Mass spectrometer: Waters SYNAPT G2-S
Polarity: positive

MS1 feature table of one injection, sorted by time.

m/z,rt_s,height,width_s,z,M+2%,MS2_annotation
847.476,855,5.8e2,21,-,-,
922.767,855,5.6e2,38,-,-,
951.539,855,5.1e2,23,-,-,
1197.686,855,4.8e2,21,-,-,
540.445,855,4.5e2,17,-,-,
625.365,859,3.1e3,19,-,-,
651.534,859,2.4e3,60,-,-,
649.518,859,2.2e3,32,1,-,
684.544,859,1.1e3,27,-,-,
682.523,859,1.1e3,31,-,-,
772.618,859,8.9e2,29,1,-,
219.057,859,7.7e2,78,-,-,
634.508,859,7.5e2,46,-,-,
383.242,859,7.2e2,34,-,-,
549.486,859,7.0e2,101,-,-,
673.464,859,6.8e2,38,-,-,
494.387,859,5.4e2,21,-,-,
641.514,859,5.1e2,25,-,-,
834.530,861,2.2e3,31,1,-,
785.510,861,1.6e3,35,-,-,
591.486,861,9.0e2,10,-,-,
817.576,861,8.6e2,33,1,-,
945.711,861,7.6e2,76,-,-,
882.507,861,7.3e2,19,-,-,
886.535,861,6.8e2,22,-,-,
840.645,861,6.4e2,54,-,-,
812.627,861,5.6e2,27,-,-,
551.507,861,5.5e2,15,-,-,
708.565,861,5.4e2,40,-,-,
657.231,861,5.2e2,21,-,-,
527.392,861,4.6e2,18,-,-,
911.734,863,8.8e2,25,1,-,
668.512,863,8.1e2,13,-,-,
519.405,863,5.4e2,76,-,-,
595.264,865,7.5e2,13,-,-,
683.524,865,5.7e2,38,-,-,
853.647,865,5.6e2,13,-,-,
788.606,865,5.2e2,29,-,-,
688.155,867,3.7e3,15,1,-,
187.145,867,7.6e2,23,-,-,
710.135,867,7.5e2,44,-,-,
862.619,867,7.2e2,105,-,-,
334.223,867,6.4e2,17,-,-,
621.280,867,5.5e2,17,-,-,
98.976,869,2.5e3,9,-,-,
1034.383,872,1.1e4,9,-,-,
517.695,872,7.7e3,9,-,-,
1020.367,872,3.4e3,9,-,-,
768.122,874,6.2e4,10,1,-,
428.037,874,1.0e4,10,-,-,
384.564,874,7.7e3,10,-,-,
261.127,874,3.7e3,7,-,-,
136.062,874,2.0e3,7,-,-,
341.093,874,1.4e3,9,-,-,
366.139,876,3.3e3,10,-,-,
204.087,876,3.2e3,8,-,-,
759.230,878,5.7e3,8,1,-,
380.118,878,4.9e3,8,-,-,C14H22NO11+
1155.165,880,2.4e3,11,-,-,
1085.831,892,1.3e3,6,-,-,
